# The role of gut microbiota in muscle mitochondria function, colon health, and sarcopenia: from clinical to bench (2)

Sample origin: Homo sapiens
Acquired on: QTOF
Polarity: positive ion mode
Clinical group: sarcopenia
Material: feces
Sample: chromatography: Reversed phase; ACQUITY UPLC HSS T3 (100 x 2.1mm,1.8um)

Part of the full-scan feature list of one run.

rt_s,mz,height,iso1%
244,564.821,6.8e3,54
244,567.299,2.0e3,43
244,784.487,1.8e3,36
245,146.060,3.1e4,7
245,130.065,3.9e3,-
245,222.076,1.4e3,-
246,182.081,1.5e3,-
247,584.357,1.2e4,52
247,586.834,1.0e4,54
247,243.091,3.7e3,-
247,589.311,2.5e3,56
248,359.157,1.7e3,-
248,337.174,1.5e3,-
250,606.370,1.3e4,52
250,608.847,1.3e4,51
250,611.329,3.0e3,60
250,616.833,1.7e3,57
253,628.383,1.4e4,52
253,630.860,1.3e4,53
253,633.337,3.0e3,65
253,638.846,1.5e3,69
254,253.180,2.6e3,19
255,650.396,1.2e4,59
255,652.873,1.1e4,57
255,655.350,2.8e3,61
255,660.859,1.4e3,74
257,218.212,1.1e4,11
258,672.409,1.1e4,62
258,674.886,1.1e4,54
258,413.348,4.7e3,21
258,677.363,2.4e3,63
258,637.321,1.8e3,39
260,277.107,1.5e3,-
260,317.099,1.3e3,-
260,694.421,7.6e3,67
260,696.899,7.0e3,70
260,314.280,3.9e3,18
260,699.377,2.2e3,58
261,185.116,7.8e4,5
262,347.110,9.8e3,12
